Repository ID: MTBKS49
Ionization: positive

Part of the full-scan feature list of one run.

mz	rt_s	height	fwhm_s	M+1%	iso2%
397.042	395	2.6e2	4	22	-
663.264	398	3.3e2	3	36	-
117.960	401	1.9e2	395	9	-
163.037	426	3.9e2	4	10	-
220.166	448	3.3e2	5	-	-
277.238	449	1.9e2	4	-	-
221.174	449	1.7e2	3	19	-
521.114	480	2.3e2	9	25	51
408.987	481	1.6e2	9	21	41
477.223	491	1.9e3	12	36	43
209.188	582	2.1e2	27	-	-
337.232	602	2.1e2	27	23	-
253.213	603	2.4e2	24	-	-
456.674	657	1.8e2	33	67	-
100.507	703	5.1e2	543	-	-
613.411	715	6.1e2	30	43	-
416.187	715	1.7e2	29	53	-
111.018	726	4.5e2	98	-	-
657.224	730	3.5e2	27	56	39
673.235	731	1.9e2	14	-	-
675.231	733	1.6e2	28	-	-
614.417	737	2.1e2	20	-	-
441.205	743	1.7e2	27	53	-
112.016	746	2.0e2	13	-	-
149.023	759	2.2e2	28	13	-
529.353	761	2.3e2	23	36	-
613.411	763	5.1e2	24	-	-
829.476	764	2.4e2	23	-	-
645.437	764	2.1e2	25	44	23
432.200	764	2.7e2	24	49	-
614.416	765	2.5e2	24	37	-
353.267	790	2.6e2	16	31	-
658.295	798	2.1e2	41	-	-
656.284	799	2.5e2	41	-	-
655.278	804	3.4e2	23	-	-
673.287	806	1.9e2	30	-	-
448.212	807	5.1e2	17	53	-
627.429	807	4.3e2	18	-	-
659.449	807	1.6e2	17	-	-
613.412	807	3.5e2	18	-	-
449.213	807	3.1e2	17	48	-
657.292	808	4.4e2	45	-	-
628.432	808	1.9e2	14	-	-
595.402	809	2.3e2	18	-	-
638.275	809	1.7e2	39	-	-
639.282	810	7.5e2	36	46	14
541.389	810	3.0e2	18	39	-
689.286	810	1.7e2	30	46	-
471.208	811	1.7e2	19	52	-
470.208	811	3.0e2	18	50	-
559.399	812	2.1e2	17	-	-
375.166	813	2.7e2	17	-	-
716.408	814	2.3e2	18	-	-
693.423	814	1.9e2	17	39	14
531.368	815	4.7e2	17	34	-
469.278	815	3.1e2	17	-	-
795.389	815	2.0e2	9	40	-
513.356	816	9.3e2	17	38	-
861.499	816	9.2e2	16	-	-
607.257	817	3.1e2	17	-	-
877.472	817	1.7e2	15	-	-
856.545	818	4.7e2	17	76	-
862.504	818	4.5e2	17	40	-
884.573	818	2.0e2	16	54	19
645.438	818	3.8e2	19	43	20
715.405	824	5.3e2	17	-	-
759.445	839	2.1e2	10	46	-
875.514	841	2.3e2	12	-	-
279.231	842	2.2e2	13	-	-
759.467	843	1.7e2	20	-	-
761.484	845	2.3e2	22	-	-
840.548	845	1.7e2	10	58	40
817.470	846	9.4e2	23	46	19
833.445	846	2.4e2	24	54	-
824.547	846	1.9e2	11	47	-
802.483	846	3.4e2	19	40	-
812.519	847	6.7e2	22	52	20
461.325	847	2.6e2	15	-	-
469.279	847	2.1e2	25	35	-
826.532	847	2.0e2	13	55	-
605.369	847	2.9e2	14	-	-
627.457	847	2.0e2	5	-	-
623.384	847	1.8e2	15	40	-
615.410	849	6.4e2	16	-	-
581.414	849	4.8e2	21	-	-
597.406	849	2.6e2	16	-	-
743.474	850	2.3e2	23	-	-
599.415	850	1.3e3	14	-	-
617.420	850	7.1e2	13	-	-
673.426	850	1.8e2	6	-	-
598.406	850	1.7e2	16	-	-
600.416	851	3.0e3	9	47	13
627.461	851	1.9e2	23	47	-
1007.558	851	1.9e2	20	-	-
797.524	851	1.7e2	15	-	-
778.539	851	7.1e2	40	55	18
583.415	851	3.9e2	5	42	16
582.419	851	2.2e2	17	-	-
645.409	851	2.0e2	15	-	-
418.202	851	1.7e2	23	50	-
633.415	852	6.8e2	14	48	16
317.209	852	1.6e2	13	28	-
796.523	852	3.7e2	15	-	-
383.257	852	2.2e2	13	-	-
663.413	852	1.8e2	14	47	-
616.413	853	6.4e2	13	-	-
618.425	853	2.8e2	11	34	-
501.356	854	3.6e2	14	37	-
835.431	854	1.7e2	16	-	-
487.342	855	2.4e2	13	36	-
673.434	855	1.9e2	5	-	-
573.395	855	1.8e2	12	54	-
673.447	857	1.9e2	6	42	-
884.575	858	2.6e2	10	57	21
655.453	858	2.0e2	12	-	-
890.534	861	2.7e2	10	41	-
889.531	863	4.7e2	11	-	-
653.265	863	2.6e2	11	-	-
655.277	863	5.4e2	12	44	17
654.269	866	1.9e2	10	-	-
801.480	868	6.8e2	32	-	-
581.419	869	2.2e2	17	-	-
600.426	871	2.9e2	22	-	-
794.509	873	2.3e2	10	52	-
799.464	873	5.8e2	10	50	-
597.415	873	4.2e2	9	46	-
617.421	877	2.7e2	17	-	-
222.183	881	2.4e2	11	-	-
738.484	881	2.0e2	9	-	-
559.398	881	4.1e2	9	40	-
262.636	882	9.7e2	10	-	-
263.737	882	8.2e2	8	-	-
541.387	882	6.8e2	9	39	10
264.078	882	6.1e2	9	48	-
262.724	882	1.3e3	10	-	-
262.948	882	8.5e2	7	-	-
743.436	882	8.4e2	10	47	16
263.080	882	7.2e2	9	55	-
264.262	882	5.3e2	11	-	-
221.174	883	5.0e2	11	-	-
277.242	883	3.6e2	11	-	-
310.239	883	1.6e2	11	-	-
263.250	883	2.1e3	12	-	-
263.628	883	4.9e2	9	-	-
264.738	883	2.4e2	8	26	-
264.196	883	2.1e2	8	-	-
262.226	884	2.5e3	9	-	-
220.164	884	1.0e3	11	-	-
261.243	884	4.9e2	11	-	-
262.843	884	2.7e2	8	-	-
759.429	884	2.4e2	7	45	-
278.249	884	1.6e2	10	-	-
615.417	884	3.6e2	20	-	-
292.228	884	2.2e2	11	25	-
799.461	885	6.8e2	11	50	-
794.506	886	2.5e2	9	52	-
282.274	889	1.2e3	12	29	-
779.525	892	3.1e2	6	-	-
783.467	893	1.7e3	8	49	16
581.419	893	1.1e3	8	40	-
799.447	893	3.7e2	7	-	-
778.525	893	5.0e2	6	-	-
757.416	893	1.6e2	8	50	-
846.499	895	1.6e2	14	47	-
801.462	896	2.1e2	5	-	-
644.260	897	1.7e2	16	-	-
986.606	898	9.3e2	12	56	23
504.240	898	1.7e2	7	54	-
627.466	898	3.1e2	6	-	-
771.504	898	2.9e2	12	51	-
1008.547	899	1.8e2	4	69	26
1240.531	899	2.9e2	10	-	-
1263.520	899	2.2e2	10	76	41
703.264	900	4.1e2	10	46	-
619.257	900	2.0e2	9	-	-
622.254	901	1.3e4	8	-	-
653.263	901	1.5e3	10	51	-
637.268	901	1.2e3	9	-	-
687.269	901	8.0e2	9	42	-
655.278	901	7.7e2	9	36	16
689.284	901	3.3e2	10	41	-
719.260	901	1.8e2	10	-	-
701.267	901	1.6e2	9	48	-
1241.531	901	1.0e4	8	77	31
621.992	901	7.2e3	7	-	-
621.859	901	7.0e3	7	-	-
622.860	901	6.4e3	7	10	-
623.041	901	2.8e3	7	-	-
623.559	901	2.0e3	6	-	-
624.272	901	1.8e3	9	33	11
1257.533	901	4.7e2	8	74	42
624.778	901	4.3e2	7	52	-
635.254	901	4.1e2	10	-	-
1399.762	901	3.0e2	7	-	-
685.258	901	2.7e2	8	63	-
639.281	901	2.6e2	11	37	-
694.292	901	2.3e2	10	53	-
621.220	902	1.3e4	7	-	-
623.279	902	7.0e3	10	-	-
620.261	902	2.8e3	12	-	-
624.066	902	2.6e3	6	56	-
669.259	902	1.2e3	9	47	-
671.273	902	9.9e2	9	40	-
1007.537	902	3.3e2	11	60	-
663.415	902	2.7e2	8	45	20
652.258	902	2.3e2	10	-	-
620.627	902	2.0e2	5	-	-
651.250	902	1.8e2	10	-	-
789.481	902	1.7e2	4	-	-
708.272	902	1.6e2	9	-	-
801.474	902	3.0e3	9	47	-
796.521	902	2.4e3	9	48	-
991.560	902	1.4e3	12	60	21
501.355	902	1.3e3	7	37	-
743.475	902	9.4e2	8	46	-
599.427	902	9.2e2	9	-	-
529.388	902	4.4e2	12	41	-
818.455	902	4.0e2	8	-	-
645.407	902	3.9e2	8	-	-
879.558	902	1.8e2	8	-	-
761.485	903	4.5e2	8	54	-
1400.763	903	2.5e2	7	53	20
513.357	903	2.3e2	8	41	-
725.465	903	1.8e2	9	50	-
541.388	903	1.7e2	9	44	42
636.261	903	4.7e2	9	-	-
638.274	903	4.6e2	10	-	-
798.517	904	4.2e2	9	-	-
615.414	904	2.6e2	11	-	-
817.452	905	8.0e2	8	-	-
810.534	905	6.1e2	10	52	27
803.481	905	4.6e2	13	-	-
600.429	905	4.2e2	9	-	-
822.533	905	1.9e2	7	54	-
715.408	905	1.9e2	9	48	-
792.493	905	1.6e2	6	-	-
615.423	906	2.8e2	4	-	-
597.414	906	2.3e2	8	44	-
989.559	906	1.9e2	12	47	-
611.466	907	1.0e3	11	44	-
975.568	907	6.6e2	10	54	22
799.463	907	1.1e3	7	49	-
794.518	907	8.4e2	6	46	-
643.258	907	4.2e2	15	-	-
727.479	907	4.1e2	7	54	-
755.499	907	1.8e2	9	52	-
970.609	907	1.6e2	9	61	-
775.429	907	1.6e2	8	-	-
583.431	908	3.2e3	7	42	12
808.550	908	3.9e2	5	51	-
778.535	908	3.6e2	14	-	-
773.518	908	3.0e2	13	-	-
785.481	908	2.9e3	5	46	15
745.488	908	1.2e3	7	50	16
780.527	908	4.9e2	6	51	-
759.433	908	2.8e2	4	52	-
313.271	908	2.2e2	9	-	-
719.408	908	1.7e2	6	51	-
781.525	909	2.3e2	7	-	-
401.201	909	2.3e2	6	47	-
774.514	909	1.6e2	13	-	-
815.488	910	2.5e2	5	-	-
829.509	911	9.9e2	7	50	20
840.548	911	3.7e2	10	-	-
845.496	911	6.8e2	7	51	21
989.530	912	2.0e2	9	-	-
969.600	912	2.1e2	9	-	-
841.548	912	2.0e2	11	-	-
668.284	912	1.9e2	6	-	-
883.503	912	1.8e2	12	-	-
669.291	913	1.2e3	7	44	-
702.468	913	2.5e2	9	-	-
973.551	914	8.7e2	8	60	-
589.244	914	2.3e2	8	44	-
609.451	914	7.8e2	9	44	-
968.595	914	2.7e2	8	-	-
627.465	915	3.4e2	24	47	20
752.458	915	2.1e2	4	-	-
790.471	915	2.0e2	4	-	-
677.364	915	1.7e2	8	-	-
779.520	915	6.1e2	8	-	-
762.488	915	5.0e2	6	33	-
792.518	915	4.2e2	8	60	-
783.465	916	4.3e3	7	48	-
581.417	916	2.9e3	7	45	-
801.474	916	2.4e3	7	48	-
799.446	916	1.0e3	7	49	-
817.452	916	7.1e2	6	52	32
806.540	916	5.0e2	7	53	21
501.356	916	4.8e2	7	39	-
743.472	916	4.0e2	5	-	-
717.398	916	2.5e2	7	55	-
641.266	916	2.4e2	6	43	52
770.469	916	2.2e2	7	61	-
555.369	916	1.8e2	14	40	-
593.266	916	7.7e3	8	-	-
594.278	916	3.9e3	7	27	6
757.415	916	3.2e2	8	54	-
625.268	916	2.4e2	8	52	-
775.432	916	2.2e2	5	68	47
657.268	916	2.1e2	8	47	63
601.435	916	1.9e2	14	28	-
519.377	916	1.7e2	5	40	-
822.537	916	1.6e2	7	-	-
796.521	917	2.1e3	6	49	19
778.517	917	1.3e3	8	-	-
761.484	917	9.9e2	7	-	-
861.543	917	3.5e2	6	66	40
791.426	917	2.3e2	9	-	-
775.424	917	2.2e2	6	68	-
645.405	917	1.8e2	6	-	-
276.267	917	1.6e2	9	23	-
804.483	917	2.2e2	17	-	-
409.198	917	1.8e2	8	-	-
744.475	918	1.9e2	7	-	-
592.266	919	1.2e3	8	-	-
1005.579	920	4.0e2	7	60	20
787.489	920	2.1e2	12	-	-
1000.623	921	2.6e2	8	59	27
759.416	921	1.6e2	4	-	-
583.432	921	1.2e3	12	-	-
780.521	921	2.4e2	14	48	-
786.482	922	5.3e2	11	-	-
799.479	922	4.6e2	4	-	-
794.509	922	2.5e2	6	-	-
746.481	922	1.8e2	7	-	-
815.492	922	7.4e3	7	51	15
810.535	922	5.0e3	6	50	17
599.429	922	1.5e3	13	40	-
831.468	922	1.4e3	6	50	23
838.569	922	7.8e2	6	53	22
613.446	922	6.8e2	6	44	-
789.443	922	6.6e2	5	48	-
824.550	922	6.4e2	7	51	21
893.573	922	3.8e2	7	64	25
749.411	922	3.4e2	7	46	22
744.439	922	3.2e2	6	-	-
743.386	922	2.6e2	7	-	-
631.458	922	2.2e2	3	30	-
821.464	922	1.9e2	5	71	-
854.565	922	1.6e2	5	-	-
425.211	922	1.6e2	6	50	-
854.557	923	1.9e2	6	60	38
819.487	923	1.8e2	5	-	-
469.278	923	2.5e2	6	31	-
307.225	923	1.6e2	7	-	-
738.433	924	2.0e2	6	-	-
805.435	924	1.8e2	7	-	-
709.381	924	2.3e2	8	-	-
271.272	926	3.2e2	8	-	-
828.499	926	1.7e2	8	-	-
783.465	928	1.5e3	6	-	-
799.456	928	4.6e2	3	-	-
757.416	928	2.1e2	5	-	-
620.261	929	2.2e2	6	-	-
773.514	932	3.7e2	12	52	-
768.556	932	2.3e2	11	49	-
589.480	933	1.8e2	29	-	-
317.209	934	2.0e2	6	-	-
383.256	934	1.9e2	7	-	-
617.421	934	5.1e2	7	44	-
601.427	934	2.7e2	7	31	-
181.121	934	2.0e2	8	13	-
599.421	935	4.4e2	6	-	-
600.420	935	4.0e2	6	-	-
633.415	935	2.3e2	7	49	23
815.495	935	1.5e3	6	48	18
810.537	935	7.3e2	6	47	-
831.474	935	3.2e2	5	51	-
786.487	935	1.6e2	9	-	-
801.489	936	2.4e2	16	-	-
615.496	937	4.6e2	12	-	-
827.495	937	4.4e2	6	53	-
822.547	937	2.1e2	4	61	-
768.544	937	1.6e2	3	-	-
794.575	938	4.2e2	13	53	-
800.535	938	3.5e2	13	-	-
616.501	938	2.2e2	12	-	-
773.498	939	1.7e2	4	-	-
799.533	940	7.4e2	11	-	-
819.468	940	2.1e2	6	58	-
803.494	940	6.9e2	5	52	22
798.537	940	4.9e2	5	-	-
669.290	941	1.6e3	6	45	15
668.283	941	4.4e2	6	-	-
637.266	944	1.1e3	6	40	17
811.499	946	5.9e2	6	-	-
785.474	946	2.4e2	9	52	-
787.496	946	2.3e2	6	52	-
812.517	946	3.9e2	6	-	-
293.245	946	2.3e2	6	19	-
585.452	946	1.9e2	5	45	-
813.522	948	2.1e2	9	-	-
610.457	948	1.7e2	5	-	-
627.461	948	3.6e2	8	-	-
853.581	948	1.6e2	6	-	-
824.551	949	3.0e3	6	50	19
752.452	949	1.9e2	6	-	-
829.507	949	3.2e3	6	52	18
845.484	949	8.7e2	6	53	30
